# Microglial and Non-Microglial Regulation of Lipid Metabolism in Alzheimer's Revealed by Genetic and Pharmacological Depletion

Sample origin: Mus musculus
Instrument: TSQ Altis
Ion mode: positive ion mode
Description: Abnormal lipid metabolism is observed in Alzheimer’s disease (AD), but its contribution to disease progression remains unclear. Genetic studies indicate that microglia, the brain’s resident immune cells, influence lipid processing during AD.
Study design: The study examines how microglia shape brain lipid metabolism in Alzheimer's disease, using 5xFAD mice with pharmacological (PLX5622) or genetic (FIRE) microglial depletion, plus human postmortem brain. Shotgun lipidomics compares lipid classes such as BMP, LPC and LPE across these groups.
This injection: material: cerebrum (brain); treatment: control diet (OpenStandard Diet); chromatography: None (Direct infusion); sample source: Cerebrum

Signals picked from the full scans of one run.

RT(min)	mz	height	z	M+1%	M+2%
0.04	776.4	3.4e5	-	-	-
0.05	671.3	1.1e5	-	-	-
0.06	582.9	2.8e5	-	-	-
0.06	623.0	1.1e5	-	-	-
0.07	599.4	4.6e5	-	-	-
0.07	665.4	1.5e5	-	-	-
0.09	712.4	8.6e4	-	-	-
0.10	494.8	1.9e5	-	-	-
0.11	669.9	2.4e5	-	-	-
0.12	610.6	2.0e5	-	-	-
0.12	519.7	1.5e5	-	-	-
0.12	717.7	1.0e5	-	-	-
0.12	705.9	8.5e4	-	-	-
0.14	577.4	1.3e6	-	-	-
0.14	528.4	3.4e5	-	-	-
0.14	656.7	2.8e5	-	-	-
0.14	600.7	1.3e5	-	-	-
0.14	590.0	1.2e5	-	-	-
0.14	539.9	9.2e4	-	-	-
0.14	602.6	8.7e4	-	-	-
0.14	751.4	6.8e4	-	-	-
0.15	547.8	1.4e5	-	-	-
0.16	540.8	2.5e5	-	-	-
0.16	703.8	1.2e5	-	-	-
0.16	802.6	6.9e4	-	-	-
0.16	742.7	6.3e4	-	-	-
0.17	579.3	1.6e5	-	-	-
0.17	641.0	1.3e5	-	-	-
0.17	554.5	1.1e5	-	-	-
0.17	714.7	7.0e4	-	-	-
0.19	776.4	2.7e5	-	-	-
0.19	498.8	1.1e5	-	-	-
0.19	740.9	7.4e4	-	-	-
0.19	695.6	5.1e4	-	-	-
0.20	618.8	5.2e5	-	-	-
0.21	655.9	2.6e5	-	-	-
0.21	616.8	2.0e5	-	-	-
0.21	497.4	7.8e4	-	-	-
0.21	587.6	7.4e4	-	-	-
0.22	592.6	1.9e5	-	-	-
0.23	494.0	2.1e5	-	-	-
0.23	721.5	1.2e5	-	-	-
0.23	777.9	4.5e4	-	-	-
0.25	821.1	8.4e4	-	-	-
